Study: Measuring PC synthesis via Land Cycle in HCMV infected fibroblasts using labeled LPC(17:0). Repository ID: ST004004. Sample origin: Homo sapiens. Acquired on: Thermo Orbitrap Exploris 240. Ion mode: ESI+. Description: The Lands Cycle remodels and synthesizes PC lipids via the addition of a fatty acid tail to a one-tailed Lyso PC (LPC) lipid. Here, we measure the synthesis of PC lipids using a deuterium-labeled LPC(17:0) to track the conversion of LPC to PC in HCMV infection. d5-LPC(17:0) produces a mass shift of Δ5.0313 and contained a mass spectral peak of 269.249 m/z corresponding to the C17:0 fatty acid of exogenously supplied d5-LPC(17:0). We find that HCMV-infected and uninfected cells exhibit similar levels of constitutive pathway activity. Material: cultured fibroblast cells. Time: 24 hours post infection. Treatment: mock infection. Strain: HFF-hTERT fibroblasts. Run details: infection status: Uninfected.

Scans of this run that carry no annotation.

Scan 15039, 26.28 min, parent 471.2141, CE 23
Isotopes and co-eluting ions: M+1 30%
    61.0926; 172
    86.9125; 188
    96.1171; 172
    109.8526; 170
    130.9453; 148
    271.3257; 173
    471.2135; 999

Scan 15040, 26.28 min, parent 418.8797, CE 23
    65.9722; 785
    73.9504; 829
    108.0260; 831
    119.9531; 868
    204.0412; 868
    278.8411; 932
    310.1387; 999
    403.1793; 963

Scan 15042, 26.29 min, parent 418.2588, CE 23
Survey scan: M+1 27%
    94.4293; 964
    137.4926; 999

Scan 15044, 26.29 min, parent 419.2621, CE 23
    59.6436; 904
    66.3085; 929
    71.4394; 870
    84.6634; 999
    88.9781; 825
    107.1909; 917
    124.7462; 818
    208.5394; 865
    211.0739; 859
    264.5645; 888
    416.6987; 976

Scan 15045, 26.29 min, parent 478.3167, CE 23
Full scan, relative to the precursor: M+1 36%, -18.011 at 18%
    52.0324; 878
    83.0591; 870
    100.1192; 852
    106.9283; 985
    133.1049; 999
    160.8506; 856
    167.0071; 927
    178.8139; 847
    223.9070; 861
    225.7510; 838

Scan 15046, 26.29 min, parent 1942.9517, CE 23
    177.2115; 875
    211.0927; 999
    840.6417; 945
    1370.5355; 955

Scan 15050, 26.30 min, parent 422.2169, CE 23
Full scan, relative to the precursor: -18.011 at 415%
    153.1767; 701
    203.0698; 999
    213.0396; 901
    257.9414; 640
    324.3585; 728
    342.9522; 659

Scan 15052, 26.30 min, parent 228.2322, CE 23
    54.3563; 176
    62.7069; 167
    82.2352; 155
    124.7428; 165
    135.4002; 168
    143.2988; 172
    157.4578; 172
    166.9797; 174
    200.4840; 179
    217.2559; 170
    228.2322; 999

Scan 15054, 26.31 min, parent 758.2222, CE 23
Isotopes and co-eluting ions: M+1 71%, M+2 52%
    149.0451; 137
    167.0559; 85
    221.0847; 188
    225.0436; 110
    239.0953; 175
    281.0517; 307
    295.1033; 100
    299.0617; 999
    341.0170; 71
    355.0705; 465
    359.0288; 447
    415.0367; 355
    429.0883; 847
    503.1073; 513

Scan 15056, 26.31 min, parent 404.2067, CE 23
    88.9783; 999
    213.2038; 640
    295.2848; 750
    303.7156; 766
    345.2085; 697
    358.0723; 637
    380.9715; 617

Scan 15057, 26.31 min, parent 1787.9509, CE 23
    219.5381; 987
    265.8828; 999
    776.6083; 933
    1236.9137; 932
    1316.2786; 921
    1591.7288; 892

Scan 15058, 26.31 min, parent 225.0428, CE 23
    70.9592; 265
    74.8979; 271
    225.0434; 999

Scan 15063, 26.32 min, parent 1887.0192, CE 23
    389.5337; 866
    513.3668; 963
    578.5467; 957
    868.0540; 832
    974.4214; 999
    1791.5823; 964

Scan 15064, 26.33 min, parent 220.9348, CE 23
    90.9767; 999
    165.0556; 218

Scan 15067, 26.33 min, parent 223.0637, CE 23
    113.9953; 121
    140.8286; 117
    223.0636; 999

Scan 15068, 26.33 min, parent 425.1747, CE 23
    76.0817; 208
    224.2522; 218
    226.8191; 234
    297.0063; 186
    425.1738; 999

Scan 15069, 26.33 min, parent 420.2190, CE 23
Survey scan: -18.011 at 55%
    58.0089; 807
    78.9039; 818
    242.7704; 999
    299.8134; 783
    322.8703; 931

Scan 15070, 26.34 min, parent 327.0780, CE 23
    55.9374; 141
    57.9934; 141
    88.9782; 137
    126.9919; 144
    130.1572; 136
    248.8478; 128
    299.3628; 142
    327.0782; 999

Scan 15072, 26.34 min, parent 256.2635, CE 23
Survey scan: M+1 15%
    74.8783; 7
    256.2634; 999

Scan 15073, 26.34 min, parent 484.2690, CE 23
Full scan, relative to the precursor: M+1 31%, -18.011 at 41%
    53.2015; 826
    56.7918; 725
    78.6148; 838
    83.5995; 999
    87.9242; 964
    107.5297; 820
    111.7451; 854
    128.6798; 797
    196.3068; 831
    335.1415; 940

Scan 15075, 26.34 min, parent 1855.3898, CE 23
    366.5005; 772
    475.9217; 803
    548.1125; 756
    692.6577; 825
    971.1367; 999
    1082.6459; 816
    1091.1025; 822
    1214.4062; 958
    1631.1849; 856
    1699.6613; 873

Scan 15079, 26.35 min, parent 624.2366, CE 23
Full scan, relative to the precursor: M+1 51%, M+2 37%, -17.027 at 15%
    67.9811; 826
    322.3596; 950
    371.1773; 887
    372.7837; 896
    493.0721; 999
    516.8516; 978

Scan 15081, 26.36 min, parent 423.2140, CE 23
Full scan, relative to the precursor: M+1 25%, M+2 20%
    52.0273; 744
    52.5654; 762
    53.6401; 812
    56.1360; 778
    57.7912; 881
    61.6218; 977
    63.8102; 999
    74.1765; 758
    82.0304; 806
    91.1705; 875
    94.4448; 812
    117.3558; 822
    191.1222; 835
    295.4549; 868

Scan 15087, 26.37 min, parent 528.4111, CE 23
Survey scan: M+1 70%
    69.9825; 837
    108.0753; 899
    110.9394; 820
    177.1124; 998
    236.2354; 783
    243.8648; 999
    292.3445; 895
    363.8888; 825
    438.1066; 762

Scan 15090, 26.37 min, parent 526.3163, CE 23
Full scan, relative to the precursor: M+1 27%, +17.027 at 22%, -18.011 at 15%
    63.2042; 836
    63.3821; 839
    66.8655; 826
    83.5863; 999
    89.6391; 997
    98.3449; 859
    107.8884; 827
    111.2930; 931
    111.3560; 850
    121.7975; 786
    128.6382; 930
    132.5862; 879
    159.4751; 819
    190.9973; 923

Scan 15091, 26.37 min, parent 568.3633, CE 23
    96.0240; 896
    220.7549; 911
    244.8015; 964
    288.9326; 972
    289.0160; 999
    449.2594; 890
    473.4820; 909

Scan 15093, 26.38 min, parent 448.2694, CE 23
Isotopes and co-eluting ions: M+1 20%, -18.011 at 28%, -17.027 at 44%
    57.0304; 668
    63.9114; 555
    69.9151; 559
    89.0901; 598
    109.9048; 640
    121.9915; 542
    140.9865; 665
    283.8499; 570
    321.6849; 615
    430.1485; 999

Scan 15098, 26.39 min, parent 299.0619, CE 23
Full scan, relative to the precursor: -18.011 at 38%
    61.0658; 600
    88.0481; 648
    225.1280; 999
    242.9497; 581
    299.0619; 780

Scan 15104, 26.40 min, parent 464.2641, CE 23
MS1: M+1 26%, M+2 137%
    83.0803; 858
    112.0867; 999
    141.1719; 947
    154.0110; 769
    159.2061; 748
    320.1903; 811
    442.9740; 866
    443.4456; 742

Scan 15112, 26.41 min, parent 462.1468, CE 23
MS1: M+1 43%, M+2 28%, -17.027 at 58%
    61.9908; 784
    85.8912; 999
    324.7443; 860
    373.0753; 847

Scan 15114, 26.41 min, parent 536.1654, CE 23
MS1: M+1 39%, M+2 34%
    64.0299; 233
    64.9459; 235
    103.0132; 203
    133.1525; 216
    201.0704; 204
    240.3005; 207
    281.0524; 261
    299.0621; 999
    415.0371; 324
    503.1083; 224

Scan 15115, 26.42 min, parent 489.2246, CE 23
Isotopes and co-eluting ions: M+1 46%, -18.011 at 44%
    61.9639; 30
    109.1234; 31
    129.9197; 30
    322.3788; 29
    418.9941; 47
    425.1067; 33
    489.2255; 999

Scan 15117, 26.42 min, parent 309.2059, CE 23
    80.9560; 859
    88.9783; 999
    103.0937; 894
    304.2977; 991

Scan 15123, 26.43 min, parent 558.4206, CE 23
    130.0080; 796
    133.0862; 999
    307.0670; 820
    361.0605; 839
    491.4562; 990

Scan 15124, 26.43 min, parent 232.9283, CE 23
    88.9783; 573
    198.0597; 528
    202.0657; 999

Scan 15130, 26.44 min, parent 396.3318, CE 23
    65.0856; 456
    66.0977; 475
    202.0659; 999
    232.8818; 412
    240.9791; 382
    273.8032; 440
    327.0275; 436

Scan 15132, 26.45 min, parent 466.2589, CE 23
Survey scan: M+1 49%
    184.9192; 818
    190.9108; 999
    228.7847; 836
    235.9397; 741
    311.1031; 832
    313.9485; 859
    374.2186; 778

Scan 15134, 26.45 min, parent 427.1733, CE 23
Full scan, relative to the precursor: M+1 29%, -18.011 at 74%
    52.9402; 91
    58.9124; 66
    118.0433; 81
    139.8938; 78
    188.9507; 99
    346.6993; 73
    359.2795; 67
    364.7422; 77
    374.1219; 92
    427.1727; 999

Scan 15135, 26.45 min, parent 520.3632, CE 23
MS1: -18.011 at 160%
    60.8980; 914
    66.0395; 940
    69.0813; 845
    72.0580; 999
    188.2379; 936

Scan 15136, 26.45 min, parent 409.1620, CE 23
    59.6051; 97
    65.5577; 101
    88.5935; 76
    174.1362; 89
    184.6526; 96
    286.4271; 111
    388.1646; 105
    409.1630; 999

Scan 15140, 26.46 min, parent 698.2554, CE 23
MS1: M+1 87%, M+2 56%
    105.0696; 515
    167.1768; 456
    202.0888; 999
    221.0843; 827
    239.0950; 816
    258.9917; 486
    295.1034; 848
    311.0403; 495
    311.2146; 529
    369.1234; 789
    602.8447; 510

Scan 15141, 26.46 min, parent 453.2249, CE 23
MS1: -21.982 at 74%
    88.9786; 104
    89.0597; 135
    253.0648; 116
    332.8814; 115
    353.9673; 99
    390.8374; 112
    453.2246; 999

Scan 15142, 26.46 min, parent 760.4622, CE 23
    184.0733; 289
    221.0845; 253
    281.0517; 283
    299.0618; 999
    300.0624; 397
    301.0591; 276
    355.0702; 347
    357.0699; 290
    415.0363; 232
    417.0355; 284
    429.0885; 432
    430.0900; 255
    431.0887; 425
    505.1056; 417

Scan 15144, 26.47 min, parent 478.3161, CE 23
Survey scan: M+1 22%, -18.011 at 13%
    52.9300; 779
    54.9936; 794
    104.0453; 861
    260.2870; 999
    261.7495; 941

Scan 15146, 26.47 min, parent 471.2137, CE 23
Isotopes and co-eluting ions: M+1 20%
    122.1479; 71
    222.0578; 56
    329.1247; 70
    422.9372; 59
    471.2142; 999

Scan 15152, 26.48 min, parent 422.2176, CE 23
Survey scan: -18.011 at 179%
    58.5535; 799
    63.5158; 885
    64.3928; 922
    69.7489; 898
    77.1820; 827
    78.4322; 999
    82.7335; 857
    87.4094; 825
    98.6586; 827
    204.3186; 853
    215.0048; 836
    237.4546; 900
    258.7844; 849
    308.8452; 889

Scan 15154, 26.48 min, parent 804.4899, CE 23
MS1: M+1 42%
    107.9665; 562
    128.0256; 434
    133.0859; 999
    243.8197; 474
    356.9730; 528
    419.3565; 500
    451.3896; 471
    473.4560; 523
    674.8424; 482
    740.9637; 569

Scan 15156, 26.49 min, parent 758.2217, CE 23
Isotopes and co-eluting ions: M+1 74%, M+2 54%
    92.0845; 54
    149.0450; 104
    167.0559; 116
    221.0847; 151
    225.0430; 99
    239.0949; 268
    281.0513; 332
    299.0616; 999
    355.0706; 439
    359.0293; 374
    415.0363; 455
    429.0886; 645
    503.1072; 533
    758.2224; 122

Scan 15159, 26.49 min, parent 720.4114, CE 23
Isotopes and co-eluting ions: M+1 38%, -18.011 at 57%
    89.0600; 520
    162.9157; 523
    177.1689; 479
    202.0656; 999
    276.7977; 654
    288.8233; 513
    688.1174; 575

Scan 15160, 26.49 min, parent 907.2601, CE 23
    202.0888; 999
    415.0712; 687
    457.3082; 645
    470.4616; 684
    484.7072; 589
    812.9641; 626

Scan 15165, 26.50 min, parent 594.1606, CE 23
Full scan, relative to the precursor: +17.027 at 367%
    63.9534; 600
    338.7056; 704
    513.6755; 726
    577.1350; 999

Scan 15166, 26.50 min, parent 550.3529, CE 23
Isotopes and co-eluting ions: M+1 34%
    59.0750; 862
    60.0329; 978
    73.9421; 963
    202.1613; 999

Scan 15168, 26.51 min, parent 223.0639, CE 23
    94.0470; 68
    152.1015; 70
    170.0050; 61
    223.0637; 999

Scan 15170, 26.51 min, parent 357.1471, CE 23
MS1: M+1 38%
    230.0061; 122
    287.0056; 140
    357.1472; 999

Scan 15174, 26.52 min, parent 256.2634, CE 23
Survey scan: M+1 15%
    256.2634; 999

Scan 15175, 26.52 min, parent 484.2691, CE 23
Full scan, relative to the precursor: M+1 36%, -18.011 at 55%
    89.0597; 169
    93.9546; 92
    133.0861; 141
    157.0350; 85
    157.0987; 89
    243.7979; 84
    305.3749; 93
    327.2037; 129
    467.3576; 307
    484.2748; 999

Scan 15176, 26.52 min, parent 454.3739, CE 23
    57.9660; 838
    58.8948; 895
    59.0603; 854
    71.9747; 879
    144.0026; 927
    242.9334; 981
    380.0940; 855
    410.0346; 999
    448.2377; 894

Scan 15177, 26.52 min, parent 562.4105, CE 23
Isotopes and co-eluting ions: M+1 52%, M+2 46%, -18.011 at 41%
    259.7168; 909
    275.8651; 936
    295.9912; 868
    313.8410; 999

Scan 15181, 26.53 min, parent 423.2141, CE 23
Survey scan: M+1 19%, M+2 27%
    60.9372; 17
    61.9436; 20
    72.0833; 17
    75.9603; 19
    89.0597; 36
    126.0851; 18
    192.9522; 20
    202.0657; 29
    226.2689; 17
    261.3294; 20
    363.7866; 20
    397.9184; 19
    423.2140; 999

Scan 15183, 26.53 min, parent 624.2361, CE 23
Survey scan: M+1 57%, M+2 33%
    79.8990; 839
    232.9966; 972
    283.7947; 927
    321.9218; 891
    369.0738; 983
    563.0311; 999
